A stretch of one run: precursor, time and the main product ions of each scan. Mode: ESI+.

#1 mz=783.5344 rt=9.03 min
<pre>
[216.931,10.54];
[226.949,12.35];
[310.910,15.97];
[321.155,11.15];
[378.916,16.26];
[393.298,100.00];
[394.300,38.26];
[395.311,20.94];
[413.263,71.53];
[414.267,34.03]
</pre>

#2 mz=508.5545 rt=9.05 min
<pre>
[150.015,72.43];
[174.954,74.14];
[226.950,87.91];
[256.303,79.32];
[389.264,81.06];
[397.177,100.00];
[440.348,94.83];
[443.335,91.41];
[471.341,81.06];
[505.430,77.57]
</pre>

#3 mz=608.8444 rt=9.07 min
<pre>
[200.953,100.00];
[201.966,17.29];
[226.954,33.15];
[255.231,17.85];
[284.306,18.13];
[305.252,18.41];
[321.131,17.29];
[336.926,32.57];
[351.224,20.96];
[567.339,16.99]
</pre>

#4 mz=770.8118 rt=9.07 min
<pre>
[184.070,20.14];
[226.952,100.00];
[294.964,23.27];
[334.299,22.22];
[362.931,97.56];
[393.304,47.92];
[430.915,52.10];
[433.104,30.57];
[433.352,27.78];
[446.242,23.61]
</pre>

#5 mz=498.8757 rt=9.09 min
<pre>
[107.964,7.10];
[150.122,6.62];
[158.964,26.34];
[226.951,100.00];
[227.957,6.38];
[239.124,6.74];
[294.949,6.86];
[446.457,6.62];
[495.573,9.27];
[496.369,6.74]
</pre>

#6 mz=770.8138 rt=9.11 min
<pre>
[158.964,38.28];
[183.085,20.13];
[226.951,100.00];
[294.932,47.53];
[362.926,34.99];
[388.851,16.83];
[404.915,20.13];
[430.911,24.43];
[433.371,32.01];
[434.362,36.96]
</pre>

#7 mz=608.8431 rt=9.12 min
<pre>
[158.964,19.09];
[200.952,100.00];
[226.952,16.66];
[227.954,16.66];
[336.923,26.05];
[404.934,15.76];
[407.016,17.88];
[471.347,17.88];
[519.397,23.33];
[605.529,18.48]
</pre>

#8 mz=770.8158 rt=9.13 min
<pre>
[183.088,33.54];
[226.950,100.00];
[277.221,17.69];
[362.927,57.62];
[362.978,17.08];
[403.317,19.81];
[430.920,23.17];
[433.002,21.34];
[433.292,17.69];
[433.355,21.03]
</pre>

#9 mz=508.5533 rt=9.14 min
<pre>
[95.082,80.00];
[158.963,67.71];
[174.953,76.93];
[230.934,81.56];
[239.955,76.93];
[327.147,67.71];
[338.178,78.48];
[373.328,67.71];
[505.270,63.07];
[505.421,100.00]
</pre>

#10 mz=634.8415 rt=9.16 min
<pre>
[158.968,10.53];
[226.952,100.00];
[239.968,10.53];
[294.887,13.12];
[358.205,10.14];
[430.912,12.93];
[486.358,10.34];
[593.512,10.14];
[601.602,10.74];
[615.303,10.34]
</pre>

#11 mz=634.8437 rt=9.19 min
<pre>
[158.965,27.03];
[194.118,18.02];
[226.951,100.00];
[228.955,36.33];
[294.937,27.95];
[362.928,17.70];
[378.912,22.67];
[456.892,23.29];
[481.418,18.02];
[497.386,18.02]
</pre>

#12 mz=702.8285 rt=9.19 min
<pre>
[115.111,14.42];
[184.073,20.50];
[226.952,100.00];
[227.953,24.78];
[256.222,15.77];
[294.938,20.50];
[328.242,15.09];
[362.926,15.77];
[529.393,14.42];
[699.501,14.18]
</pre>

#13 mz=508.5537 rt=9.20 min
<pre>
[142.942,100.00];
[200.949,50.00];
[201.157,76.09];
[273.171,54.54];
[282.279,54.54];
[327.222,68.19];
[340.935,57.94];
[410.312,62.48];
[419.074,64.76];
[455.425,51.11]
</pre>

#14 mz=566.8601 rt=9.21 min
<pre>
[106.039,11.56];
[158.964,23.73];
[164.921,23.12];
[190.929,13.18];
[226.952,100.00];
[312.251,11.97];
[383.345,11.16];
[523.356,11.97];
[532.853,14.81];
[564.592,12.37]
</pre>

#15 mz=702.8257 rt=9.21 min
<pre>
[90.981,10.77];
[158.969,20.70];
[226.951,100.00];
[283.205,9.59];
[295.954,10.10];
[349.342,10.94];
[351.327,9.93];
[377.295,10.10];
[430.922,11.79];
[560.488,10.61]
</pre>

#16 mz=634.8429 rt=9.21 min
<pre>
[158.966,17.27];
[200.948,10.19];
[226.951,100.00];
[228.959,9.67];
[280.269,11.22];
[294.938,9.67];
[320.866,10.02];
[362.927,13.29];
[564.396,10.36];
[633.140,11.22]
</pre>

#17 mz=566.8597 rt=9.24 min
<pre>
[137.136,21.12];
[158.963,60.69];
[226.950,100.00];
[227.960,26.68];
[228.953,25.51];
[310.309,26.39];
[362.963,20.53];
[416.356,17.88];
[501.360,22.58];
[564.680,18.18]
</pre>

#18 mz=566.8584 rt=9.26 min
<pre>
[107.085,11.18];
[158.965,25.66];
[226.951,100.00];
[228.962,11.84];
[259.140,14.92];
[294.944,13.16];
[299.310,12.50];
[327.341,14.04];
[441.283,11.40];
[506.454,11.84]
</pre>

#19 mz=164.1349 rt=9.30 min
<pre>
[106.066,10.44];
[107.072,12.04];
[118.070,12.04];
[120.081,18.05];
[121.835,12.56];
[131.069,9.74];
[134.097,100.00];
[135.104,66.55];
[148.111,17.52];
[148.159,9.74]
</pre>

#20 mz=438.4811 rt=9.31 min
<pre>
[113.060,80.59];
[186.219,56.97];
[214.255,55.55];
[226.120,100.00];
[228.999,56.97];
[270.324,51.39];
[274.146,69.45];
[418.151,63.91];
[429.520,75.00];
[436.486,61.13]
</pre>

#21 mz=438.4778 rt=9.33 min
<pre>
[127.107,65.07];
[173.077,88.83];
[186.217,82.53];
[208.172,80.96];
[210.184,63.46];
[239.002,85.68];
[242.290,100.00];
[294.147,98.35];
[315.153,93.63];
[377.310,76.16]
</pre>

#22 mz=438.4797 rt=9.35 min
<pre>
[200.962,75.71];
[205.045,100.00];
[214.257,80.02];
[270.307,62.88];
[303.209,71.45];
[331.237,54.31];
[351.215,74.29];
[371.164,51.42];
[390.402,57.15];
[401.307,51.42]
</pre>

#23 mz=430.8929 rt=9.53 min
<pre>
[90.977,16.49];
[150.129,10.18];
[158.964,100.00];
[173.056,13.65];
[176.968,13.44];
[226.949,28.52];
[266.161,9.98];
[362.243,12.02];
[411.251,10.39];
[412.159,9.98]
</pre>

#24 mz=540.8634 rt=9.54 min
<pre>
[132.964,12.73];
[158.961,21.98];
[198.970,15.73];
[200.953,100.00];
[203.001,12.73];
[216.925,12.96];
[226.950,13.89];
[336.915,12.50];
[537.601,20.14];
[538.627,14.12]
</pre>

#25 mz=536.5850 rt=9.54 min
<pre>
[166.162,47.64];
[182.953,46.09];
[214.983,60.91];
[226.953,49.19];
[262.252,100.00];
[280.263,71.85];
[288.971,47.64];
[332.309,55.45];
[401.302,63.26];
[517.404,50.77]
</pre>

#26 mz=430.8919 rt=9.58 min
<pre>
[90.994,13.64];
[149.097,11.47];
[158.965,100.00];
[160.967,12.12];
[164.078,12.12];
[213.001,9.95];
[226.955,10.17];
[247.184,9.95];
[311.287,15.80];
[429.291,10.61]
</pre>

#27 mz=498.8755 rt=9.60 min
<pre>
[121.021,10.64];
[123.943,11.87];
[158.964,100.00];
[226.950,60.06];
[231.932,9.42];
[294.943,13.96];
[341.196,10.47];
[455.319,18.68];
[456.317,15.36];
[496.303,10.30]
</pre>

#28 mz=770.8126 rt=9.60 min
<pre>
[184.070,11.72];
[200.946,15.23];
[226.950,100.00];
[294.944,23.83];
[362.925,74.61];
[430.910,24.41];
[431.923,12.70];
[498.909,24.80];
[641.814,12.30];
[699.130,13.09]
</pre>

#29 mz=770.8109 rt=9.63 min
<pre>
[158.964,43.31];
[184.073,11.77];
[226.952,100.00];
[228.962,14.17];
[362.923,71.24];
[364.923,10.98];
[430.911,32.32];
[431.253,12.57];
[601.038,10.98];
[634.894,11.38]
</pre>

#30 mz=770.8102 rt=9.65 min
<pre>
[158.966,14.90];
[226.954,55.81];
[294.936,17.88];
[362.926,62.35];
[415.296,14.90];
[430.914,100.00];
[498.897,46.34];
[566.888,43.36];
[634.866,27.91];
[685.518,14.64]
</pre>

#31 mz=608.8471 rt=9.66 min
<pre>
[200.951,100.00];
[201.951,11.32];
[226.947,12.37];
[227.206,13.00];
[255.233,11.11];
[265.961,19.49];
[356.283,12.57];
[394.297,12.16];
[430.905,11.11];
[606.389,11.95]
</pre>

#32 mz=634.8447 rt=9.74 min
<pre>
[90.979,13.77];
[158.965,26.93];
[159.964,5.73];
[226.950,100.00];
[226.987,5.83];
[227.960,5.63];
[259.915,5.73];
[296.921,5.63];
[352.888,5.83];
[362.925,16.69]
</pre>

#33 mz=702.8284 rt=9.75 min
<pre>
[150.132,6.17];
[158.963,8.84];
[226.951,100.00];
[227.949,12.02];
[294.932,12.02];
[302.897,6.58];
[347.321,5.96];
[362.922,23.23];
[519.330,6.68];
[565.280,6.06]
</pre>

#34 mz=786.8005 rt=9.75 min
<pre>
[181.130,20.18];
[183.089,17.83];
[226.951,100.00];
[242.935,28.37];
[310.922,23.68];
[311.922,19.01];
[320.965,17.83];
[379.916,18.13];
[446.898,39.18];
[514.893,21.06]
</pre>

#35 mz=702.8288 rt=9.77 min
<pre>
[158.967,11.77];
[197.969,5.66];
[226.951,100.00];
[227.951,5.66];
[235.168,5.84];
[294.936,13.78];
[362.925,22.63];
[430.914,7.03];
[658.442,5.84];
[699.497,5.75]
</pre>

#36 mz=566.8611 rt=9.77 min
<pre>
[123.039,5.61];
[158.965,32.28];
[171.106,5.91];
[226.951,100.00];
[227.953,12.12];
[294.932,7.92];
[299.131,6.01];
[310.306,5.61];
[410.437,5.91];
[500.283,5.61]
</pre>

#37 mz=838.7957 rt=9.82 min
<pre>
[158.963,15.86];
[226.951,64.65];
[228.960,18.62];
[294.940,15.69];
[362.925,61.38];
[430.914,100.00];
[431.915,12.24];
[498.900,29.32];
[500.915,15.17];
[566.910,16.21]
</pre>

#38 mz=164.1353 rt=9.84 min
<pre>
[106.067,11.37];
[107.075,15.10];
[109.087,11.96];
[120.083,60.01];
[121.087,11.57];
[134.095,100.00];
[135.104,97.66];
[136.106,17.26];
[148.109,20.40];
[149.119,48.05]
</pre>

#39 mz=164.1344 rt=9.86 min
<pre>
[50.080,9.57];
[94.067,7.56];
[109.085,7.43];
[120.081,13.85];
[120.107,7.31];
[121.089,12.22];
[134.097,46.22];
[135.104,100.00];
[136.106,12.60];
[148.110,19.52]
</pre>

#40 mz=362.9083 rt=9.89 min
<pre>
[90.976,27.02];
[149.120,17.23];
[151.908,22.29];
[158.966,100.00];
[220.171,17.57];
[226.895,18.57];
[226.950,15.87];
[228.956,17.57];
[232.056,15.19];
[317.276,13.85]
</pre>

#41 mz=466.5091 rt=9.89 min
<pre>
[90.979,61.36];
[179.066,70.68];
[189.015,82.71];
[214.255,65.35];
[242.280,64.01];
[268.139,90.68];
[270.307,100.00];
[434.251,64.01];
[464.264,82.71];
[464.328,64.01]
</pre>

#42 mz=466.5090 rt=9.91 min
<pre>
[124.933,40.87];
[158.960,100.00];
[189.013,38.24];
[198.110,33.92];
[214.247,60.00];
[226.944,73.89];
[242.282,43.46];
[270.308,43.46];
[329.173,33.03];
[329.238,42.60]
</pre>

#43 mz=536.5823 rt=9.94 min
<pre>
[129.987,71.01];
[197.965,45.03];
[200.950,100.00];
[227.950,47.34];
[262.249,45.81];
[264.265,59.53];
[265.960,81.70];
[299.307,44.28];
[310.929,46.56];
[534.412,71.01]
</pre>

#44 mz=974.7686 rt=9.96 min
<pre>
[226.952,100.00];
[362.928,25.81];
[430.915,56.69];
[498.900,32.35];
[512.662,20.47];
[565.304,20.47];
[566.327,24.63];
[566.882,24.04];
[634.872,47.19];
[702.874,35.91]
</pre>

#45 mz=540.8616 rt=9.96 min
<pre>
[123.041,14.01];
[130.986,15.94];
[158.965,43.24];
[200.952,100.00];
[226.953,28.27];
[243.946,13.28];
[264.265,24.63];
[282.280,14.98];
[537.609,18.12];
[538.609,15.94]
</pre>

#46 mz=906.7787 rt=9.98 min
<pre>
[226.952,100.00];
[228.953,16.53];
[362.927,62.26];
[430.913,37.55];
[431.925,18.16];
[498.903,39.18];
[565.310,55.52];
[566.889,36.94];
[634.885,20.20];
[770.847,17.35]
</pre>

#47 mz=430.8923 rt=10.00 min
<pre>
[103.985,7.61];
[153.090,7.35];
[158.964,80.13];
[165.092,10.32];
[175.118,7.10];
[177.090,6.58];
[201.123,6.97];
[226.949,30.44];
[311.984,7.10];
[429.331,100.00]
</pre>

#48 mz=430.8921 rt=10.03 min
<pre>
[90.977,11.83];
[158.964,62.21];
[165.089,46.12];
[166.092,11.66];
[177.090,13.26];
[205.120,15.72];
[226.951,12.90];
[247.169,13.26];
[277.294,11.83];
[429.327,100.00]
</pre>

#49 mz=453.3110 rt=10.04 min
<pre>
[120.941,12.52];
[158.963,10.64];
[187.037,100.00];
[187.071,17.11];
[188.042,41.14];
[189.016,13.15];
[205.049,25.88];
[235.130,12.73];
[377.269,10.64];
[409.141,11.48]
</pre>

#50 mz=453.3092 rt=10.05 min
<pre>
[187.037,100.00];
[188.037,21.14];
[205.051,8.67];
[224.959,12.89];
[256.130,11.21];
[301.133,9.72];
[385.307,9.09];
[413.263,9.72];
[450.316,10.57];
[451.225,10.36]
</pre>

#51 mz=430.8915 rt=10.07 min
<pre>
[90.979,16.39];
[158.963,100.00];
[159.112,10.38];
[165.094,16.39];
[226.956,31.54];
[295.107,10.79];
[298.371,15.56];
[319.161,11.00];
[428.335,11.41];
[429.327,70.95]
</pre>

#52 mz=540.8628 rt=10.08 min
<pre>
[129.989,46.78];
[200.954,100.00];
[216.932,13.68];
[226.960,14.43];
[282.280,13.43];
[282.322,14.93];
[307.152,16.66];
[337.208,14.43];
[537.615,16.17];
[538.610,20.40]
</pre>

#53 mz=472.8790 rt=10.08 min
<pre>
[121.021,20.95];
[197.971,17.60];
[200.953,100.00];
[202.962,16.20];
[203.073,18.71];
[226.952,36.87];
[242.057,18.15];
[245.875,15.92];
[389.303,16.20];
[471.332,32.40]
</pre>

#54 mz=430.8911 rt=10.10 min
<pre>
[90.979,14.60];
[107.964,7.10];
[158.964,100.00];
[164.141,9.69];
[220.135,9.30];
[226.951,19.90];
[303.153,7.75];
[311.291,7.37];
[332.132,9.82];
[429.331,26.61]
</pre>

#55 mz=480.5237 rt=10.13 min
<pre>
[144.080,61.72];
[232.940,100.00];
[264.932,75.29];
[277.965,54.31];
[346.236,59.23];
[347.166,54.31];
[437.338,58.01];
[441.292,81.48];
[448.298,85.19];
[477.400,62.96]
</pre>

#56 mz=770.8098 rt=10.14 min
<pre>
[158.964,8.95];
[200.957,10.28];
[206.916,7.73];
[226.951,100.00];
[294.937,19.23];
[362.926,58.11];
[430.916,24.98];
[498.894,7.51];
[566.299,9.39];
[635.421,7.07]
</pre>

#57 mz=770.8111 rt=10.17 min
<pre>
[158.966,19.82];
[226.951,100.00];
[294.939,20.57];
[362.927,44.02];
[363.932,15.43];
[429.330,12.41];
[430.918,58.40];
[498.886,9.38];
[498.918,18.76];
[566.891,10.28]
</pre>

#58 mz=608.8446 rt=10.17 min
<pre>
[109.102,15.66];
[158.964,23.49];
[200.952,100.00];
[226.952,33.59];
[268.943,19.70];
[291.956,15.15];
[295.952,19.70];
[336.931,21.72];
[583.698,19.19];
[606.472,19.45]
</pre>

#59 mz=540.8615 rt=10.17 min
<pre>
[132.989,12.34];
[158.962,13.88];
[200.954,100.00];
[226.946,26.88];
[268.951,16.96];
[282.315,16.96];
[362.926,15.20];
[424.809,12.34];
[492.541,14.10];
[538.640,20.04]
</pre>

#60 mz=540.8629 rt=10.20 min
<pre>
[158.965,15.17];
[197.971,22.50];
[200.953,100.00];
[203.061,16.26];
[226.948,15.17];
[270.988,21.14];
[282.319,18.15];
[336.923,20.06];
[485.474,15.17];
[538.618,21.41]
</pre>

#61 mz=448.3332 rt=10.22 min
<pre>
[107.967,20.95];
[128.951,31.42];
[140.956,13.96];
[229.184,20.63];
[315.183,15.87];
[345.201,14.28];
[407.326,100.00];
[425.337,25.07];
[426.333,28.25];
[426.379,23.17]
</pre>

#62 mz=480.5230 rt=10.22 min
<pre>
[129.981,56.15];
[144.085,52.07];
[190.925,63.03];
[209.077,76.73];
[227.062,64.38];
[232.119,100.00];
[339.021,63.03];
[365.164,60.29];
[393.300,67.12];
[419.271,76.73]
</pre>

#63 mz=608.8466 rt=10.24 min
<pre>
[158.968,18.30];
[158.991,9.95];
[200.950,100.00];
[226.947,15.95];
[228.257,9.66];
[265.963,8.64];
[336.926,21.52];
[520.577,8.49];
[606.468,9.52];
[606.527,8.64]
</pre>

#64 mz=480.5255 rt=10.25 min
<pre>
[140.975,65.34];
[172.046,100.00];
[254.280,69.33];
[274.132,66.63];
[282.281,66.63];
[292.224,66.63];
[420.267,66.63];
[426.467,63.99];
[465.236,65.34];
[478.321,60.00]
</pre>

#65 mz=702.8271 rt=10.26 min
<pre>
[158.965,8.95];
[226.951,100.00];
[227.954,10.89];
[294.937,22.77];
[295.941,5.08];
[362.929,20.37];
[430.918,6.49];
[566.887,5.30];
[635.465,6.57];
[699.458,5.37]
</pre>

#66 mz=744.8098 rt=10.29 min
<pre>
[146.976,24.10];
[174.938,21.95];
[200.952,100.00];
[226.951,36.33];
[226.975,25.17];
[336.927,89.94];
[337.935,25.90];
[404.912,41.02];
[525.552,25.17];
[683.659,25.17]
</pre>

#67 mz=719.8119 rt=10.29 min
<pre>
[175.950,21.80];
[200.952,25.27];
[226.952,100.00];
[242.944,21.45];
[243.942,21.45];
[279.220,21.80];
[311.923,33.57];
[362.924,24.57];
[404.950,31.49];
[717.548,26.98]
</pre>

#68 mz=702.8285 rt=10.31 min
<pre>
[158.963,15.16];
[226.951,69.68];
[294.940,34.50];
[362.925,88.13];
[430.912,100.00];
[498.900,29.79];
[566.886,32.93];
[635.462,53.12];
[636.469,23.17];
[637.477,19.34]
</pre>

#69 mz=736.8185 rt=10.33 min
<pre>
[158.963,22.02];
[226.949,100.00];
[264.928,17.74];
[336.922,24.77];
[423.193,16.82];
[430.913,30.88];
[551.870,16.82];
[566.875,41.60];
[600.861,17.13];
[733.612,16.82]
</pre>

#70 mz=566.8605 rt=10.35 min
<pre>
[158.962,39.45];
[165.129,6.03];
[226.950,100.00];
[227.956,9.30];
[294.940,11.47];
[373.943,5.11];
[429.327,5.61];
[532.371,5.19];
[564.604,14.16];
[564.645,6.45]
</pre>

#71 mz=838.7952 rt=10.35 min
<pre>
[135.002,10.77];
[226.952,100.00];
[294.939,11.41];
[334.962,9.00];
[362.926,90.19];
[430.914,82.96];
[431.916,19.78];
[498.896,29.10];
[583.859,10.13];
[634.877,11.25]
</pre>

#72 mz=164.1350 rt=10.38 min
<pre>
[107.069,12.65];
[120.081,27.83];
[130.058,7.31];
[132.078,6.73];
[134.096,71.58];
[135.103,100.00];
[136.109,22.05];
[137.112,6.96];
[148.110,11.02];
[149.120,27.95]
</pre>

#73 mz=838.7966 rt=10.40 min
<pre>
[158.964,13.79];
[226.949,71.92];
[227.956,13.95];
[294.937,29.93];
[362.925,100.00];
[410.341,17.83];
[430.913,79.25];
[431.925,23.41];
[432.897,16.28];
[498.906,17.05]
</pre>

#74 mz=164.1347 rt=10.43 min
<pre>
[91.055,7.10];
[115.056,6.30];
[120.082,32.30];
[121.091,22.68];
[134.097,29.44];
[134.120,7.79];
[135.104,100.00];
[136.111,7.79];
[148.111,21.66];
[149.120,19.93]
</pre>

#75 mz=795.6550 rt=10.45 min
<pre>
[148.111,17.49];
[226.953,16.50];
[316.947,15.11];
[393.311,12.52];
[409.342,100.00];
[410.352,33.40];
[413.271,12.32];
[427.355,56.64];
[428.360,25.44];
[608.892,19.89]
</pre>

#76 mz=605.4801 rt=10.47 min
<pre>
[129.990,40.54];
[200.950,100.00];
[226.952,42.10];
[265.964,65.23];
[321.235,76.82];
[322.246,35.14];
[323.257,93.78];
[336.923,29.73];
[336.948,26.64];
[603.494,94.19]
</pre>

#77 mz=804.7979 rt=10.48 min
<pre>
[226.951,100.00];
[226.986,25.56];
[228.953,21.80];
[242.919,21.06];
[270.978,41.72];
[362.928,28.56];
[430.913,51.51];
[447.913,22.18];
[761.311,20.68];
[802.545,22.56]
</pre>

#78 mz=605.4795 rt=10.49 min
<pre>
[128.956,21.43];
[159.969,39.14];
[197.976,32.31];
[200.952,100.00];
[226.950,52.49];
[242.924,27.02];
[265.962,64.26];
[294.942,28.57];
[323.255,62.44];
[603.499,36.65]
</pre>

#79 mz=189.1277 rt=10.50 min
<pre>
[121.088,14.75];
[134.097,100.00];
[135.098,16.82];
[135.137,13.83];
[148.110,16.82];
[149.120,47.24];
[162.123,15.21];
[172.110,11.98];
[174.115,21.89];
[174.133,17.97]
</pre>

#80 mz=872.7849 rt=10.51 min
<pre>
[226.951,100.00];
[336.918,20.78];
[397.234,19.89];
[430.919,26.71];
[447.933,17.81];
[498.897,31.15];
[502.876,18.10];
[577.468,18.40];
[670.455,17.21];
[741.902,18.69]
</pre>

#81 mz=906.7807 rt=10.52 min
<pre>
[196.984,17.31];
[226.951,84.23];
[362.926,72.61];
[386.014,16.28];
[430.912,100.00];
[498.904,58.40];
[566.895,41.60];
[634.877,21.45];
[702.853,18.09];
[702.864,23.77]
</pre>

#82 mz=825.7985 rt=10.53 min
<pre>
[124.025,16.56];
[158.963,48.83];
[224.100,17.16];
[226.951,100.00];
[265.956,23.96];
[294.952,19.53];
[301.143,17.16];
[401.936,16.27];
[488.875,16.56];
[540.895,18.04]
</pre>

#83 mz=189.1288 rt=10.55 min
<pre>
[62.902,11.22];
[121.077,11.46];
[134.097,100.00];
[134.117,20.48];
[148.109,21.95];
[149.122,31.96];
[160.112,14.39];
[172.096,15.86];
[172.118,15.12];
[173.079,13.66]
</pre>

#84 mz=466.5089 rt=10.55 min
<pre>
[123.943,39.61];
[129.985,50.95];
[140.145,60.36];
[158.964,100.00];
[226.953,91.51];
[269.074,66.98];
[270.313,40.56];
[310.922,47.15];
[332.135,42.46];
[379.228,59.41]
</pre>

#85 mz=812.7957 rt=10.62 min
<pre>
[150.128,100.00];
[158.962,19.92];
[226.951,68.95];
[336.933,20.31];
[469.929,23.75];
[472.901,14.17];
[540.886,18.97];
[608.866,15.52];
[635.894,13.79];
[769.506,14.75]
</pre>

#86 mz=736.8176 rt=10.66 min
<pre>
[158.961,43.90];
[226.951,100.00];
[242.928,27.32];
[362.916,46.34];
[394.898,26.34];
[404.936,28.30];
[430.915,87.30];
[447.880,32.69];
[462.898,27.81];
[699.499,27.81]
</pre>

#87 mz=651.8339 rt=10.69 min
<pre>
[158.961,44.85];
[174.954,19.47];
[226.880,24.19];
[226.951,100.00];
[243.946,47.19];
[260.076,17.41];
[283.319,17.99];
[311.292,17.99];
[362.909,19.76];
[538.590,17.70]
</pre>

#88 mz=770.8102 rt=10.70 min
<pre>
[192.074,11.89];
[226.951,100.00];
[227.951,10.85];
[294.934,22.89];
[362.925,73.10];
[430.915,35.96];
[432.920,10.70];
[447.921,14.56];
[566.892,11.00];
[637.489,11.29]
</pre>

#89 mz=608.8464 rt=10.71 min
<pre>
[150.126,11.28];
[158.963,29.44];
[200.952,100.00];
[226.949,33.08];
[265.962,13.38];
[282.328,15.49];
[310.924,19.69];
[336.931,17.79];
[586.571,16.44];
[606.389,13.20]
</pre>

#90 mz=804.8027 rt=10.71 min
<pre>
[226.951,100.00];
[227.948,33.86];
[263.198,23.73];
[364.941,21.20];
[430.913,46.83];
[498.903,23.10];
[566.876,20.57];
[703.861,18.68];
[801.748,20.25];
[803.231,24.05]
</pre>

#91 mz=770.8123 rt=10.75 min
<pre>
[158.964,26.51];
[160.970,5.78];
[226.951,100.00];
[294.939,14.04];
[343.147,5.69];
[362.926,45.78];
[363.921,13.39];
[430.913,21.11];
[498.902,7.24];
[701.490,6.05]
</pre>

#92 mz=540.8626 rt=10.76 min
<pre>
[150.130,18.49];
[158.970,16.63];
[197.974,29.22];
[200.951,100.00];
[226.951,22.52];
[237.128,16.36];
[256.299,17.43];
[274.182,16.09];
[282.320,27.08];
[324.362,16.36]
</pre>

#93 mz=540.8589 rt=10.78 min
<pre>
[129.987,22.78];
[153.869,12.60];
[158.964,13.71];
[162.090,13.51];
[200.951,100.00];
[226.952,15.00];
[244.979,12.60];
[339.158,11.48];
[494.548,11.30];
[499.303,11.30]
</pre>

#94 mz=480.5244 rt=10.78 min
<pre>
[141.991,60.88];
[163.072,81.20];
[169.045,68.14];
[195.103,68.14];
[223.091,100.00];
[226.954,66.69];
[266.979,68.14];
[420.284,62.33];
[422.216,65.24];
[433.197,82.65]
</pre>

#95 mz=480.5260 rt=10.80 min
<pre>
[141.993,100.00];
[158.964,96.71];
[191.074,82.25];
[226.955,83.85];
[228.267,98.40];
[279.114,96.71];
[302.143,91.90];
[343.131,83.85];
[407.193,61.25];
[440.292,70.95]
</pre>

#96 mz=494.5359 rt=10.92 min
<pre>
[158.965,57.62];
[218.085,60.00];
[226.944,100.00];
[231.060,49.39];
[265.117,54.11];
[265.973,63.50];
[286.881,78.79];
[427.344,70.56];
[429.329,51.73];
[492.311,72.90]
</pre>

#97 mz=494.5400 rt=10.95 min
<pre>
[90.975,82.79];
[133.021,91.40];
[209.080,79.34];
[218.920,77.57];
[272.323,89.70];
[289.902,89.70];
[337.192,100.00];
[358.145,79.34];
[429.361,81.03];
[436.276,81.03]
</pre>

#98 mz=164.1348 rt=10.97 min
<pre>
[107.075,13.68];
[118.070,9.90];
[120.081,30.71];
[121.092,12.23];
[122.098,10.33];
[134.096,77.59];
[135.104,100.00];
[136.108,17.61];
[148.113,23.00];
[149.119,22.41]
</pre>

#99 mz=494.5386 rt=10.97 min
<pre>
[90.974,82.31];
[158.962,77.96];
[223.098,80.88];
[234.043,86.73];
[240.236,100.00];
[304.229,69.12];
[333.166,86.73];
[427.341,77.96];
[480.160,72.04];
[492.549,73.54]
</pre>

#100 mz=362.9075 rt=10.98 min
<pre>
[90.977,20.83];
[158.964,100.00];
[159.967,31.09];
[172.983,12.61];
[193.019,10.26];
[219.097,12.61];
[226.951,29.33];
[230.060,14.08];
[232.053,17.90];
[361.177,14.96]
</pre>
